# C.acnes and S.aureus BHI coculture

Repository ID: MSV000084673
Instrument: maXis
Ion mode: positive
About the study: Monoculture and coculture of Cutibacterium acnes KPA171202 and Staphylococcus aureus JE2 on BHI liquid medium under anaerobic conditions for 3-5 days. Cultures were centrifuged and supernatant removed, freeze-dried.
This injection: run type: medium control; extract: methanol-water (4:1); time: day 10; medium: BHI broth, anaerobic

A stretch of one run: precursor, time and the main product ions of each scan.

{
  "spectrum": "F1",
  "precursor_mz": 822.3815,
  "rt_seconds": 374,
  "productMz": [212.1014, 213.0879, 229.1544, 244.1278, 245.1145, 284.1212, 396.1814, 440.2545, 441.2488, 487.1810, 491.1757, 558.2149, 562.2219, 647.3060],
  "h": [15, 14, 100, 15, 13, 16, 9, 31, 13, 31, 15, 11, 13, 14]
}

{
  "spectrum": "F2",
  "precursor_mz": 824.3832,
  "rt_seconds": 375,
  "productMz": [212.1042, 213.0918, 215.1393, 229.1537, 288.1178, 376.1484, 440.2506, 441.2469, 473.1739, 487.1761, 491.1772, 492.1855, 534.2169, 562.2144],
  "h": [13, 12, 12, 100, 10, 10, 50, 14, 14, 13, 36, 12, 16, 14]
}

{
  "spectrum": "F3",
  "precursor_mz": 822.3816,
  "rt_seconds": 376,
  "productMz": [212.1044, 213.0867, 229.1542, 230.1594, 245.1114, 284.1248, 440.2530, 441.2523, 487.1877, 491.1794, 492.1790, 534.2243, 562.2126, 647.3035],
  "h": [26, 22, 100, 16, 18, 19, 78, 14, 15, 32, 15, 23, 40, 14]
}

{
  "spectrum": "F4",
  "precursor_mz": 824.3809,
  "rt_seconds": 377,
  "productMz": [212.1012, 217.0863, 229.1548, 230.1582, 288.1191, 376.1469, 440.2523, 441.2550, 473.1655, 491.1769, 492.1755, 534.2197, 562.2169, 647.3011],
  "h": [24, 18, 100, 14, 23, 11, 55, 13, 20, 61, 22, 35, 54, 19]
}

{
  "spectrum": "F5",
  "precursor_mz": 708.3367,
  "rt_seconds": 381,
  "productMz": [212.1016, 229.1544, 230.1150, 230.1536, 241.0804, 245.1133, 259.0946, 302.1383, 309.1447, 330.1259, 440.2512, 534.2161, 647.3023, 706.3340],
  "h": [30, 100, 11, 18, 48, 12, 45, 20, 11, 24, 40, 28, 20, 10]
}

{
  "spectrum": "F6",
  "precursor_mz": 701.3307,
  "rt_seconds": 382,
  "productMz": [167.0829, 185.0896, 212.1017, 227.0688, 229.1550, 230.1572, 245.0789, 288.1202, 316.1138, 440.2477, 441.2575, 534.2161, 629.2535, 647.3116],
  "h": [13, 11, 28, 11, 100, 20, 24, 12, 50, 36, 15, 16, 11, 10]
}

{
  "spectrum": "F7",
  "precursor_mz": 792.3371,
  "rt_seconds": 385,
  "productMz": [136.0788, 186.0899, 203.1026, 226.1137, 229.1542, 245.1085, 304.1614, 307.1284, 338.1337, 381.1804, 406.1951, 407.1986, 408.1992, 409.1740],
  "h": [6, 6, 30, 6, 18, 5, 6, 10, 14, 5, 100, 21, 5, 15]
}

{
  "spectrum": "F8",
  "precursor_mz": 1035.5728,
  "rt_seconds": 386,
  "productMz": [230.1146, 245.1135, 246.1195, 344.1797, 373.1736, 409.2368, 583.3315, 584.3260, 638.3473, 824.4233, 827.4294, 828.4435, 830.4420, 926.5071],
  "h": [9, 100, 9, 17, 15, 14, 24, 20, 11, 9, 22, 16, 10, 11]
}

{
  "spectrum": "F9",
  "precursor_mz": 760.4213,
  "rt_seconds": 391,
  "productMz": [147.0772, 199.1063, 215.1359, 227.1030, 229.1187, 230.1138, 244.1295, 245.1343, 293.1887, 294.1927, 321.1810, 322.1864, 344.1844, 418.2318],
  "h": [18, 14, 17, 15, 14, 12, 100, 21, 45, 12, 74, 22, 12, 41]
}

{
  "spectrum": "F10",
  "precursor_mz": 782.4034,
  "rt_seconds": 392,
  "productMz": [136.0737, 229.1558, 244.1271, 245.1164, 286.1021, 344.1740, 408.2154, 551.2521, 654.3441, 654.3881, 655.3506, 737.3829, 765.3854, 782.4009],
  "h": [6, 14, 13, 8, 12, 6, 6, 8, 16, 7, 18, 8, 7, 100]
}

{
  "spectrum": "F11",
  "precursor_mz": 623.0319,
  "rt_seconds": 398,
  "productMz": [269.9373, 289.9426, 331.9534, 351.9599, 393.9716, 413.9807, 415.9737, 455.9894, 475.9959, 477.9911, 540.0077, 541.0106, 558.0200, 623.0330],
  "h": [5, 8, 12, 8, 24, 15, 13, 18, 21, 38, 98, 11, 33, 100]
}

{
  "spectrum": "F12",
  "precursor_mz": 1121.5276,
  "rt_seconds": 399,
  "productMz": [132.1017, 186.0820, 230.1124, 365.2205, 456.1939, 472.1917, 583.3286, 594.3225, 595.3253, 604.2335, 649.3173, 793.4014, 1104.4814, 1121.5277],
  "h": [5, 5, 6, 10, 5, 6, 5, 7, 6, 5, 5, 5, 6, 100]
}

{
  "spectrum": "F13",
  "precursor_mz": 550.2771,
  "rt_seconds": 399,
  "productMz": [155.0804, 183.1527, 213.0844, 229.1524, 230.1150, 234.1119, 252.1327, 278.1150, 337.2261, 338.2205, 359.1678, 360.1734, 365.2172, 366.2148],
  "h": [22, 15, 25, 21, 100, 15, 12, 10, 25, 18, 20, 13, 29, 10]
}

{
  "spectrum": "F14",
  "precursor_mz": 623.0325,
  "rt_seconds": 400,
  "productMz": [289.9438, 331.9539, 351.9603, 393.9702, 413.9761, 415.9724, 455.9873, 457.9839, 475.9929, 477.9900, 540.0062, 541.0073, 558.0165, 623.0321],
  "h": [8, 13, 11, 22, 17, 14, 20, 6, 25, 37, 100, 12, 30, 94]
}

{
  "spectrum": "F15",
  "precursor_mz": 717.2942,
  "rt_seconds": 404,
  "productMz": [185.0926, 197.1269, 217.0789, 225.1205, 227.0656, 241.0844, 243.1335, 245.0787, 259.0939, 342.1313, 354.1678, 411.1514, 457.1582, 483.2099],
  "h": [18, 18, 26, 15, 20, 24, 27, 100, 27, 19, 32, 21, 33, 24]
}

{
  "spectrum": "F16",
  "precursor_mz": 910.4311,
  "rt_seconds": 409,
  "productMz": [124.0371, 197.1264, 244.1324, 286.1728, 344.1801, 383.2315, 405.2185, 537.2723, 647.3162, 649.3311, 797.3420, 798.3642, 799.3727, 910.4305],
  "h": [4, 5, 6, 4, 5, 4, 4, 4, 4, 7, 8, 7, 5, 100]
}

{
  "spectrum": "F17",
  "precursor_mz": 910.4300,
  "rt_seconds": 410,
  "productMz": [147.0956, 210.0835, 217.1260, 226.1181, 275.0932, 342.1747, 405.2150, 433.1981, 536.2869, 622.0286, 649.3365, 797.3478, 798.3514, 910.4324],
  "h": [2, 4, 2, 3, 4, 2, 3, 2, 2, 3, 3, 7, 7, 100]
}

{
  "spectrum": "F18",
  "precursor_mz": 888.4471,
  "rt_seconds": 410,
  "productMz": [229.1555, 230.1161, 244.1266, 252.1317, 270.1534, 286.1762, 337.2244, 344.1818, 359.1575, 360.1650, 365.2165, 383.2297, 384.2362, 506.2331],
  "h": [59, 8, 8, 5, 6, 22, 6, 6, 25, 7, 6, 100, 12, 8]
}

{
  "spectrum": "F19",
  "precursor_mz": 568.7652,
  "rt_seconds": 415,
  "productMz": [155.0818, 169.0947, 186.1227, 187.1214, 201.1221, 214.1152, 229.1190, 230.1123, 256.1298, 284.1248, 300.1547, 312.1544, 369.2132, 397.2092],
  "h": [9, 11, 100, 9, 45, 15, 9, 8, 8, 49, 9, 25, 16, 22]
}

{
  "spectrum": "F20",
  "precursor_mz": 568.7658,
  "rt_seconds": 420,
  "productMz": [141.1026, 155.0811, 169.0962, 186.1235, 201.1225, 214.1170, 266.1492, 284.1234, 312.1562, 330.1661, 369.2101, 397.2084, 398.2102, 496.2776],
  "h": [11, 8, 13, 100, 33, 17, 11, 66, 25, 11, 16, 30, 7, 10]
}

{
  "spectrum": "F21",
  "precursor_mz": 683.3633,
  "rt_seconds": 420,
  "productMz": [133.0625, 147.0760, 201.1241, 213.0858, 230.1131, 231.1154, 327.1912, 329.1782, 355.1865, 356.1824, 429.0891, 454.2585, 622.0417, 681.3140],
  "h": [5, 2, 3, 11, 100, 14, 5, 6, 6, 3, 3, 7, 4, 3]
}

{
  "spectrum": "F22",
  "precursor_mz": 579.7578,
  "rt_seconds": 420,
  "productMz": [127.0824, 169.1003, 186.1246, 187.1275, 201.1223, 214.1199, 229.1566, 236.1010, 279.1310, 284.1223, 295.0400, 369.2112, 397.2109, 451.2108],
  "h": [8, 13, 100, 10, 11, 19, 9, 7, 11, 20, 8, 8, 17, 9]
}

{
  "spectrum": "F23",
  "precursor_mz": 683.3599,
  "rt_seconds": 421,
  "productMz": [133.0593, 184.1052, 197.1270, 199.1071, 213.0872, 214.1104, 229.1570, 230.1131, 231.1168, 244.1276, 327.1910, 329.1822, 355.1844, 622.0256],
  "h": [4, 2, 2, 3, 15, 2, 4, 100, 11, 2, 5, 3, 9, 5]
}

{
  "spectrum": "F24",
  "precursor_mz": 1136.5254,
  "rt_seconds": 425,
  "productMz": [284.1259, 397.2092, 496.2731, 610.3188, 625.3157, 709.3845, 825.4287, 826.4398, 923.4082, 924.4113, 925.4177, 1038.5480, 1039.5463, 1136.5206],
  "h": [26, 50, 42, 33, 22, 34, 46, 24, 91, 52, 19, 24, 18, 100]
}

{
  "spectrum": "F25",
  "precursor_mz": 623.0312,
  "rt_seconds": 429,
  "productMz": [289.9437, 331.9543, 351.9593, 393.9713, 413.9772, 415.9731, 455.9876, 457.9839, 475.9942, 477.9901, 540.0060, 541.0088, 558.0166, 623.0321],
  "h": [7, 13, 9, 21, 14, 15, 20, 7, 25, 40, 98, 12, 31, 100]
}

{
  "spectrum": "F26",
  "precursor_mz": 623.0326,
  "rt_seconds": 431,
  "productMz": [289.9429, 331.9543, 351.9604, 393.9698, 413.9764, 415.9732, 455.9868, 457.9827, 475.9933, 477.9893, 540.0058, 541.0066, 558.0163, 623.0312],
  "h": [6, 11, 8, 24, 12, 13, 18, 7, 20, 37, 100, 11, 33, 92]
}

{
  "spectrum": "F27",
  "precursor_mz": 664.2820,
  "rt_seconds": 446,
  "productMz": [129.0973, 136.0741, 146.0786, 185.0660, 203.1030, 225.1250, 229.1528, 244.1336, 256.0900, 299.1236, 325.1911, 338.1190, 551.2366, 622.0338],
  "h": [6, 37, 7, 10, 100, 8, 7, 11, 8, 6, 6, 7, 7, 15]
}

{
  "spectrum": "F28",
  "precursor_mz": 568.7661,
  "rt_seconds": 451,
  "productMz": [141.1029, 155.0837, 169.0985, 186.1227, 187.1260, 201.1223, 214.1194, 266.1478, 284.1205, 285.1281, 312.1525, 369.2167, 397.2078, 496.2761],
  "h": [21, 13, 27, 100, 14, 42, 23, 13, 63, 14, 25, 17, 30, 12]
}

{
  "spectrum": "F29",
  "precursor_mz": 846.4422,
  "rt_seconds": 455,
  "productMz": [119.0850, 120.0883, 135.0791, 136.0817, 147.0638, 229.1518, 281.1411, 295.1225, 344.1872, 415.2096, 416.2166, 437.1938, 438.1973, 455.2077],
  "h": [41, 6, 15, 2, 4, 2, 13, 2, 3, 26, 12, 100, 5, 3]
}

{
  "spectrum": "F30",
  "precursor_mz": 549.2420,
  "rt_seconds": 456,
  "productMz": [119.0842, 120.0866, 135.0795, 136.0625, 195.0741, 229.1544, 230.1578, 241.0827, 244.0960, 355.1280, 369.1421, 372.1546, 437.1957, 501.1902],
  "h": [27, 12, 16, 40, 11, 100, 13, 23, 16, 16, 19, 11, 15, 12]
}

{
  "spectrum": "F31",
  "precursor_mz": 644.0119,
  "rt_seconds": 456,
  "productMz": [112.0475, 177.0992, 183.1453, 230.1425, 230.2461, 244.1308, 253.0648, 271.0916, 327.1771, 437.1927, 438.1971, 440.1964, 526.2211, 644.0080],
  "h": [5, 4, 4, 13, 5, 7, 4, 4, 4, 100, 20, 6, 4, 7]
}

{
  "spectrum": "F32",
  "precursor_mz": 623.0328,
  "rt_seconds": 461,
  "productMz": [289.9427, 331.9526, 351.9596, 393.9702, 413.9770, 415.9714, 455.9865, 457.9849, 475.9940, 477.9878, 540.0060, 541.0079, 558.0162, 623.0323],
  "h": [7, 14, 9, 24, 15, 16, 18, 6, 24, 40, 96, 12, 33, 100]
}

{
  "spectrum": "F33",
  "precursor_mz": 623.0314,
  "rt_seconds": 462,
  "productMz": [289.9419, 331.9524, 351.9577, 393.9703, 413.9765, 415.9732, 455.9873, 457.9825, 475.9931, 477.9886, 540.0065, 541.0056, 558.0162, 623.0320],
  "h": [7, 16, 9, 22, 15, 14, 20, 6, 23, 45, 100, 11, 37, 91]
}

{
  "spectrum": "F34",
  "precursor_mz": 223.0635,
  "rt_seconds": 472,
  "productMz": [103.0554, 104.0507, 117.0581, 130.0688, 131.0721, 152.1082, 158.0578, 169.0345, 176.0692, 177.9551, 191.0016, 207.0337, 208.0352, 209.0105],
  "h": [36, 30, 29, 35, 34, 29, 29, 39, 100, 31, 53, 43, 37, 37]
}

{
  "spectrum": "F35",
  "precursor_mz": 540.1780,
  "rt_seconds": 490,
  "productMz": [120.0906, 152.0346, 170.0418, 236.0868, 265.1151, 282.0957, 283.1262, 299.0851, 365.1313, 393.1328, 411.1345, 412.1607, 537.2805, 540.1761],
  "h": [6, 6, 9, 5, 5, 15, 17, 8, 30, 13, 68, 17, 6, 100]
}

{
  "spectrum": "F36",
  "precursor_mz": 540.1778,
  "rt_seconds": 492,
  "productMz": [119.0871, 215.1104, 278.1197, 282.0889, 282.2779, 283.1224, 299.0801, 365.1302, 393.1253, 411.1364, 412.1651, 494.1718, 496.1716, 540.1795],
  "h": [6, 5, 6, 10, 7, 27, 5, 21, 18, 86, 15, 7, 7, 100]
}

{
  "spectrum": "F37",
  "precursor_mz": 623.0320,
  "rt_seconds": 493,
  "productMz": [289.9433, 331.9535, 351.9586, 393.9697, 413.9745, 415.9716, 455.9862, 457.9812, 475.9926, 477.9885, 540.0043, 541.0071, 558.0146, 623.0305],
  "h": [8, 9, 7, 21, 14, 15, 19, 7, 24, 38, 100, 11, 34, 89]
}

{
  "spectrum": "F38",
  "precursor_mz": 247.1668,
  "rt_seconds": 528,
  "productMz": [107.0589, 124.0856, 125.0923, 148.0873, 161.0765, 165.1095, 165.9799, 166.0768, 166.9875, 188.1055, 207.1144, 227.0225, 230.1355, 245.1454],
  "h": [10, 100, 8, 24, 5, 16, 5, 5, 4, 5, 4, 4, 4, 6]
}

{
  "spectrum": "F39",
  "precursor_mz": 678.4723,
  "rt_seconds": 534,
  "productMz": [123.0396, 134.0940, 203.1387, 210.2225, 228.2350, 229.0503, 230.0520, 270.2437, 271.2455, 311.2571, 312.2666, 343.1379, 371.1584, 467.2053],
  "h": [6, 7, 6, 22, 9, 11, 7, 100, 16, 46, 11, 6, 7, 7]
}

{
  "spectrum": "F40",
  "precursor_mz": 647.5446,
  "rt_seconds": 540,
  "productMz": [124.9673, 142.9816, 158.9760, 160.9732, 174.9727, 175.9689, 177.1121, 192.9820, 193.9811, 211.0478, 254.1007, 377.2056, 395.2607, 397.2587],
  "h": [16, 24, 29, 18, 100, 25, 33, 19, 20, 25, 16, 18, 71, 17]
}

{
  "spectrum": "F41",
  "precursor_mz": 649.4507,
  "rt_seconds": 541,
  "productMz": [140.9603, 142.9818, 158.9759, 159.9798, 174.9733, 244.1283, 270.2401, 285.2481, 395.2623, 396.2724, 397.2652, 629.5379, 647.5352, 649.4476],
  "h": [4, 3, 6, 3, 17, 3, 6, 4, 8, 5, 3, 3, 4, 100]
}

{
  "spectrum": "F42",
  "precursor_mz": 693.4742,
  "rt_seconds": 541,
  "productMz": [185.0784, 199.1100, 229.1514, 244.1429, 257.1477, 286.1364, 312.2142, 344.1912, 351.1920, 352.1383, 427.2825, 551.5090, 691.9673, 693.4742],
  "h": [3, 3, 3, 3, 3, 4, 4, 4, 3, 3, 3, 4, 3, 100]
}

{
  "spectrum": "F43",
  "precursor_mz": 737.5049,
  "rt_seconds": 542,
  "productMz": [190.1066, 191.0844, 229.0983, 241.0807, 256.9533, 303.1062, 321.0694, 327.2286, 359.1412, 414.0421, 653.1993, 737.4997],
  "h": [5, 4, 4, 5, 5, 6, 4, 4, 5, 5, 5, 100]
}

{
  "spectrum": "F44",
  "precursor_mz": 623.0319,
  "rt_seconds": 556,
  "productMz": [289.9458, 331.9529, 351.9596, 393.9709, 413.9761, 415.9715, 455.9862, 457.9822, 475.9927, 477.9888, 540.0056, 541.0085, 558.0153, 623.0312],
  "h": [5, 12, 8, 22, 15, 13, 22, 7, 24, 35, 100, 11, 36, 86]
}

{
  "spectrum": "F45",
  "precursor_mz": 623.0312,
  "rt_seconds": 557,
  "productMz": [289.9442, 331.9542, 351.9589, 393.9702, 413.9778, 415.9732, 455.9874, 457.9849, 475.9949, 477.9894, 540.0059, 541.0102, 558.0167, 623.0326],
  "h": [6, 11, 8, 23, 15, 15, 21, 7, 22, 38, 98, 12, 29, 100]
}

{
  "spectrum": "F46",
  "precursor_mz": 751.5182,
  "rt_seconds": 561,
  "productMz": [164.0061, 191.1208, 306.1212, 307.0680, 309.2757, 356.1261, 448.3065, 603.4130, 748.2779, 749.5069, 751.5170],
  "h": [4, 3, 5, 2, 3, 3, 3, 3, 2, 4, 100]
}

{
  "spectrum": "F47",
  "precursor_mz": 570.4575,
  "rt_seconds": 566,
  "productMz": [133.0846, 134.0900, 177.1115, 195.1200, 215.1401, 221.1339, 239.1462, 282.2859, 283.1783, 283.2813, 284.1877, 327.2015, 371.2276, 372.2371],
  "h": [100, 13, 51, 10, 5, 10, 9, 8, 9, 11, 7, 11, 52, 11]
}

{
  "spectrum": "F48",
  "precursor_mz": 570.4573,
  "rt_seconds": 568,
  "productMz": [133.0846, 177.1108, 221.1391, 265.1603, 282.2807, 283.1773, 284.1819, 284.2875, 311.3073, 327.2040, 328.2124, 371.2234, 372.2365, 439.1212],
  "h": [100, 54, 8, 4, 4, 7, 4, 10, 5, 9, 4, 60, 13, 5]
}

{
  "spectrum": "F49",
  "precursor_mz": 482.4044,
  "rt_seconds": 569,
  "productMz": [133.0851, 134.0890, 177.1125, 178.1111, 195.1196, 221.1379, 226.0447, 227.1008, 239.1525, 240.1571, 283.1776, 284.1796, 305.1604, 434.1972],
  "h": [100, 6, 44, 6, 21, 9, 8, 5, 27, 6, 95, 13, 5, 7]
}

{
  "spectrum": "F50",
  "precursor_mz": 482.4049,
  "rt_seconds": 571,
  "productMz": [133.0860, 177.1116, 195.1236, 199.1104, 223.0645, 239.1468, 283.1716, 284.1858, 388.2010, 417.1930, 434.2045, 435.2007, 436.1735, 480.2571],
  "h": [100, 38, 21, 7, 10, 28, 85, 8, 7, 7, 9, 10, 7, 9]
}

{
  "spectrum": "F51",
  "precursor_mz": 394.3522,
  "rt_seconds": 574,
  "productMz": [107.0613, 109.0963, 133.0844, 151.0992, 177.1076, 179.0462, 195.1226, 196.1229, 224.1348, 273.1605, 289.1178, 336.2271, 350.2043, 392.1967],
  "h": [7, 6, 40, 18, 6, 7, 100, 13, 6, 7, 11, 18, 6, 9]
}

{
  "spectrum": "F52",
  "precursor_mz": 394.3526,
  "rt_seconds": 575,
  "productMz": [107.0645, 133.0869, 149.0222, 149.1332, 151.0939, 177.1127, 195.1224, 196.1198, 209.0972, 225.1501, 291.1743, 306.1240, 350.2130, 351.1889],
  "h": [7, 50, 9, 8, 24, 20, 100, 8, 9, 6, 9, 6, 9, 6]
}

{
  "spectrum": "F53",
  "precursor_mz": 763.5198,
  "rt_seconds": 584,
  "productMz": [98.0715, 101.0709, 101.1079, 103.1243, 133.0837, 157.1293, 171.0860, 177.1152, 215.1367, 229.1434, 244.1260, 309.2819, 495.2586, 763.5087],
  "h": [10, 100, 18, 11, 19, 10, 10, 19, 11, 9, 31, 37, 20, 13]
}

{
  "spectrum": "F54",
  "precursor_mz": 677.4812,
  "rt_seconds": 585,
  "productMz": [270.2411, 271.2515, 307.1149, 309.2793, 383.1437, 439.2018, 495.2647, 496.2711, 551.3288, 552.3293, 607.3898, 608.3997, 663.4533, 677.4795],
  "h": [7, 2, 2, 3, 3, 15, 36, 8, 31, 10, 26, 4, 7, 100]
}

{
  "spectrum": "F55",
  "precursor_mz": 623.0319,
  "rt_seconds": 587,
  "productMz": [289.9422, 331.9530, 351.9599, 393.9709, 413.9763, 415.9743, 455.9872, 457.9844, 475.9945, 477.9900, 540.0062, 541.0088, 558.0175, 623.0318],
  "h": [6, 11, 7, 22, 13, 14, 19, 6, 21, 38, 91, 12, 32, 100]
}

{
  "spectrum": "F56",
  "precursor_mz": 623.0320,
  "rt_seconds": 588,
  "productMz": [289.9436, 331.9532, 351.9599, 393.9707, 413.9776, 415.9737, 455.9877, 457.9831, 475.9929, 477.9889, 540.0062, 541.0106, 558.0178, 623.0325],
  "h": [6, 12, 9, 21, 15, 14, 19, 7, 23, 37, 100, 11, 31, 93]
}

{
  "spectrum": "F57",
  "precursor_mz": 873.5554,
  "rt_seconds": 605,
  "productMz": [111.0403, 167.1084, 203.0892, 267.0897, 299.3104, 309.2738, 310.2820, 311.2809, 381.2847, 438.1994, 873.5554],
  "h": [3, 3, 3, 3, 3, 5, 8, 3, 4, 3, 100]
}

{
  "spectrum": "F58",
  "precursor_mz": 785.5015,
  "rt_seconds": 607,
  "productMz": [124.0851, 169.0189, 184.0722, 218.0854, 245.1015, 309.2826, 310.2767, 359.0190, 496.2672, 655.3245, 785.5002],
  "h": [8, 2, 2, 2, 2, 2, 4, 2, 2, 2, 100]
}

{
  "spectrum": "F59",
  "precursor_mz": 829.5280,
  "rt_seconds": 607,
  "productMz": [115.1132, 132.1023, 159.1065, 166.1028, 167.0914, 176.0645, 251.1039, 309.2802, 310.2847, 311.2772, 357.1768, 398.1904, 467.2628, 829.5262],
  "h": [3, 2, 2, 4, 2, 3, 2, 7, 7, 4, 2, 2, 2, 100]
}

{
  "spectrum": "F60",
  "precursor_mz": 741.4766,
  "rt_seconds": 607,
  "productMz": [132.1009, 135.1154, 164.0147, 205.1390, 211.1330, 214.1031, 230.1099, 249.2637, 283.2739, 310.2835, 311.2853, 600.4874, 741.4771],
  "h": [3, 2, 2, 2, 2, 2, 2, 2, 2, 3, 2, 2, 100]
}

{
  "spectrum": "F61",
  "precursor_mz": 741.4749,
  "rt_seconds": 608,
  "productMz": [176.0286, 179.0897, 183.1458, 215.1376, 232.9796, 248.1432, 249.1073, 309.2765, 310.2792, 341.0944, 380.0844, 737.5251, 739.4827, 741.4752],
  "h": [2, 2, 2, 2, 2, 3, 3, 6, 4, 2, 2, 3, 2, 100]
}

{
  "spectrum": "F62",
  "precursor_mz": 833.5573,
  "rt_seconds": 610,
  "productMz": [217.0817, 244.1251, 309.2768, 310.2855, 311.2834, 312.2941, 354.3094, 367.1479, 494.2420, 829.5233, 830.3143, 830.5351, 831.5345, 833.5587],
  "h": [1, 1, 11, 8, 2, 1, 1, 1, 1, 4, 1, 7, 3, 100]
}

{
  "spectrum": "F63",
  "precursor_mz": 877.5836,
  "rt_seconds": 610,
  "productMz": [167.0647, 183.0954, 216.1018, 307.0242, 309.2770, 310.2840, 311.2841, 519.4036, 528.1719, 873.5646, 874.5466, 875.5586, 877.5876],
  "h": [2, 2, 2, 2, 10, 16, 2, 2, 2, 5, 3, 3, 100]
}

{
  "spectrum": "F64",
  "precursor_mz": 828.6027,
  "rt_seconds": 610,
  "productMz": [133.0876, 134.0898, 177.1140, 273.2614, 307.2349, 309.2791, 310.2812, 311.2895, 335.2920, 353.3022, 747.0143, 811.5754, 828.6127],
  "h": [5, 1, 4, 2, 1, 100, 17, 2, 2, 6, 1, 1, 2]
}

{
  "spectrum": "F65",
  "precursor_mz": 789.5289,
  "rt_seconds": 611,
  "productMz": [124.0868, 125.0852, 136.1034, 157.0584, 177.1144, 309.2773, 310.2825, 311.2907, 362.0219, 441.2324, 785.5062, 786.5165, 787.5250, 789.5339],
  "h": [1, 1, 1, 1, 1, 6, 12, 2, 1, 1, 2, 5, 1, 100]
}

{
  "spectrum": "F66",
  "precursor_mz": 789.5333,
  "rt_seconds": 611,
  "productMz": [111.1165, 124.0855, 169.0676, 309.2799, 310.2805, 311.2886, 312.2812, 785.4955, 786.5110, 787.4033, 787.5576, 789.5333],
  "h": [1, 2, 1, 6, 5, 2, 1, 2, 1, 1, 1, 100]
}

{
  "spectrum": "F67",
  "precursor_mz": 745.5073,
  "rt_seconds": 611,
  "productMz": [133.0815, 303.0850, 309.2779, 310.2789, 311.2812, 741.4764, 742.4839, 743.5004, 745.5079],
  "h": [1, 1, 4, 5, 2, 1, 3, 1, 100]
}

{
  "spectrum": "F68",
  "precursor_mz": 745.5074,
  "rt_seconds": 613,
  "productMz": [185.0966, 201.1268, 239.2384, 292.1642, 301.0870, 309.2783, 310.2788, 311.2855, 312.2326, 312.2953, 360.8893, 429.2655, 742.4767, 745.5065],
  "h": [1, 1, 1, 1, 1, 6, 4, 2, 1, 1, 1, 1, 2, 100]
}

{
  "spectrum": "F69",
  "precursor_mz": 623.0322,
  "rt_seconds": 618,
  "productMz": [289.9440, 331.9530, 351.9590, 393.9714, 413.9781, 415.9735, 455.9874, 457.9853, 475.9948, 477.9893, 540.0071, 541.0100, 558.0169, 623.0322],
  "h": [7, 11, 8, 20, 12, 12, 19, 7, 22, 38, 89, 14, 30, 100]
}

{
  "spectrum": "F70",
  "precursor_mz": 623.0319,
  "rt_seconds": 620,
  "productMz": [289.9430, 331.9546, 351.9603, 393.9717, 413.9765, 415.9731, 455.9862, 457.9828, 475.9936, 477.9894, 540.0071, 541.0097, 558.0184, 623.0325],
  "h": [5, 12, 8, 18, 12, 13, 16, 5, 22, 36, 87, 10, 32, 100]
}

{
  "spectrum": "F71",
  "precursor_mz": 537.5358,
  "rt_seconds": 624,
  "productMz": [254.2474, 281.2947, 282.2795, 283.2820, 284.2858, 299.3049, 300.3098],
  "h": [2, 13, 100, 17, 2, 15, 1]
}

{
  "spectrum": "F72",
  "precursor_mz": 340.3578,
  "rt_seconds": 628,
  "productMz": [105.0672, 134.0978, 147.0658, 149.1245, 163.1117, 181.0831, 181.1657, 193.0984, 216.0952, 238.1526, 250.1007, 293.1853, 294.1593, 340.3568],
  "h": [6, 8, 6, 6, 7, 6, 6, 8, 7, 6, 6, 13, 7, 100]
}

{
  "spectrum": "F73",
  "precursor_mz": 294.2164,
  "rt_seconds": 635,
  "productMz": [125.0713, 137.0700, 166.0855, 174.0954, 178.0863, 193.1352, 194.1370, 221.1656, 222.1733, 247.1457, 248.1403, 249.1591, 250.1616, 294.2139],
  "h": [47, 15, 6, 6, 5, 11, 6, 29, 11, 19, 10, 100, 19, 31]
}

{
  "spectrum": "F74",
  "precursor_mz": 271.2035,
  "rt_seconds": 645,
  "productMz": [98.0621, 112.0788, 140.1044, 167.1176, 168.1029, 169.0870, 207.1489, 224.1266, 225.1591, 226.1005, 226.1436, 227.1430, 230.1429, 271.2046],
  "h": [11, 6, 9, 30, 43, 10, 13, 9, 100, 5, 39, 7, 11, 10]
}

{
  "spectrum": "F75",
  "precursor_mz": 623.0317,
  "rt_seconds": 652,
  "productMz": [289.9424, 331.9562, 351.9581, 353.9530, 393.9695, 413.9782, 415.9725, 455.9867, 475.9935, 477.9901, 540.0069, 541.0146, 558.0165, 623.0319],
  "h": [7, 12, 9, 6, 24, 13, 16, 19, 23, 33, 100, 12, 34, 98]
}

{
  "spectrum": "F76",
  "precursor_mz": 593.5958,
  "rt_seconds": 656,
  "productMz": [132.9887, 148.1116, 187.1514, 193.1227, 295.1509, 309.3235, 310.3097, 311.3144, 327.3358, 328.3419, 337.3619, 367.1211, 591.3154, 591.4373],
  "h": [7, 5, 5, 6, 5, 22, 100, 36, 18, 6, 5, 5, 6, 7]
}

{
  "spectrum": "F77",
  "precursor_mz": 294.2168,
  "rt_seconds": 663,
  "productMz": [125.0677, 134.0939, 137.0714, 161.1101, 162.0949, 191.1159, 193.1306, 221.1639, 237.1257, 247.1444, 249.1604, 250.1638, 251.1471, 294.2155],
  "h": [13, 13, 45, 8, 11, 18, 17, 43, 13, 29, 100, 35, 9, 45]
}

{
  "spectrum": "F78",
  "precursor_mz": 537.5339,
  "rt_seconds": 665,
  "productMz": [253.0426, 254.2461, 281.2940, 282.2803, 283.2823, 284.2966, 299.3026, 300.3077, 309.1045, 365.1673, 366.1721, 421.2329, 499.2697, 500.2759],
  "h": [8, 2, 11, 100, 26, 3, 17, 2, 3, 5, 2, 2, 4, 2]
}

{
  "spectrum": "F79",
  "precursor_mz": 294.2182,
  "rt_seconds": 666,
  "productMz": [124.0789, 125.0695, 134.0984, 136.1083, 137.0733, 193.1317, 221.1662, 239.1406, 247.1444, 248.1458, 249.1581, 250.1658, 292.2056, 294.2191],
  "h": [8, 38, 6, 6, 17, 7, 40, 6, 23, 8, 100, 18, 14, 47]
}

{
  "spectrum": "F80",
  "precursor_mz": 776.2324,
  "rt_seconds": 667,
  "productMz": [223.0639, 225.0401, 285.0090, 299.0603, 300.0600, 301.0656, 355.0696, 356.0702, 357.0618, 359.0261, 360.0287, 371.1031, 373.0838, 429.0862],
  "h": [25, 20, 26, 54, 19, 15, 100, 27, 16, 55, 18, 20, 17, 29]
}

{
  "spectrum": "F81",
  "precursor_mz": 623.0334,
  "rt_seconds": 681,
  "productMz": [311.9460, 331.9539, 351.9628, 393.9706, 413.9807, 415.9728, 455.9870, 475.9937, 477.9909, 540.0068, 541.0092, 558.0185, 559.0147, 623.0313],
  "h": [7, 14, 7, 23, 14, 14, 16, 25, 41, 100, 11, 29, 7, 90]
}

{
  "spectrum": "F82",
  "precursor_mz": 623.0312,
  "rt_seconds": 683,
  "productMz": [289.9424, 290.9251, 331.9546, 351.9641, 393.9722, 413.9757, 415.9724, 455.9843, 475.9947, 477.9883, 540.0059, 541.0047, 558.0155, 623.0322],
  "h": [10, 6, 15, 8, 22, 17, 16, 22, 23, 44, 100, 17, 32, 91]
}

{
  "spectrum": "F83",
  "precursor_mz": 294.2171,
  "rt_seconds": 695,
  "productMz": [125.0702, 126.0754, 134.0915, 135.0838, 137.0681, 162.0890, 163.1231, 221.1658, 222.1684, 247.1435, 249.1600, 250.1611, 292.1990, 294.2198],
  "h": [32, 15, 12, 7, 11, 8, 8, 30, 8, 31, 100, 16, 7, 43]
}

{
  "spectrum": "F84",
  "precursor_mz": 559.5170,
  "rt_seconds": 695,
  "productMz": [113.0928, 135.0015, 174.0735, 222.1073, 232.9859, 241.1423, 242.1409, 267.1017, 309.3274, 345.1426, 493.0840, 559.5164],
  "h": [6, 6, 7, 5, 6, 6, 5, 7, 6, 6, 5, 100]
}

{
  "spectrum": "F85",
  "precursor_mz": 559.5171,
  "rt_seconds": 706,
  "productMz": [245.0818, 248.9992, 342.1073, 344.1887, 518.9773, 533.2645, 557.4355, 559.5223],
  "h": [5, 6, 6, 5, 6, 6, 34, 100]
}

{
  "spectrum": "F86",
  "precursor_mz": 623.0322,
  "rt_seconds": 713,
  "productMz": [292.9255, 331.9563, 351.9570, 393.9699, 413.9803, 415.9704, 455.9966, 457.9872, 475.9958, 477.9898, 540.0076, 541.0112, 558.0186, 623.0338],
  "h": [9, 13, 13, 37, 17, 11, 18, 13, 18, 39, 83, 19, 30, 100]
}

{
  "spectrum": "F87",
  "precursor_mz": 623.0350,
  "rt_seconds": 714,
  "productMz": [245.9379, 290.9265, 291.9393, 331.9555, 352.9374, 393.9733, 413.9769, 415.9729, 455.9861, 475.9946, 477.9882, 540.0049, 558.0244, 623.0354],
  "h": [12, 10, 10, 12, 11, 14, 15, 14, 26, 29, 48, 100, 31, 83]
}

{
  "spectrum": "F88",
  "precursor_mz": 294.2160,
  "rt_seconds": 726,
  "productMz": [125.0718, 134.0968, 137.0680, 164.9998, 179.0636, 193.1334, 219.1443, 221.1632, 247.1409, 248.1481, 249.1598, 250.1644, 292.2092, 294.2172],
  "h": [33, 19, 31, 12, 13, 15, 8, 33, 44, 9, 100, 19, 9, 61]
}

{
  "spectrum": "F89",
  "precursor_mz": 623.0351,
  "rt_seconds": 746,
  "productMz": [287.9427, 331.9554, 351.9556, 393.9644, 413.9767, 415.9743, 455.9864, 457.9802, 475.9881, 477.9881, 540.0046, 541.0108, 558.0120, 623.0344],
  "h": [12, 16, 16, 18, 17, 24, 34, 11, 14, 23, 71, 18, 19, 100]
}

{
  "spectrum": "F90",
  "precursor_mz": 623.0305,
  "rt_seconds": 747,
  "productMz": [269.9326, 287.9466, 291.9273, 393.9668, 411.9816, 413.9895, 415.9731, 455.9896, 476.0009, 477.9863, 540.0089, 541.0081, 558.0154, 623.0311],
  "h": [15, 15, 14, 53, 17, 21, 27, 23, 20, 25, 100, 19, 44, 95]
}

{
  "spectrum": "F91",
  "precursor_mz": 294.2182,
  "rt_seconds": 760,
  "productMz": [119.0623, 123.0574, 126.0687, 134.0962, 137.0688, 221.1647, 222.1701, 237.1235, 247.1398, 248.1535, 249.1583, 250.1568, 292.2046, 294.2182],
  "h": [5, 6, 6, 6, 22, 27, 14, 10, 10, 5, 100, 15, 9, 33]
}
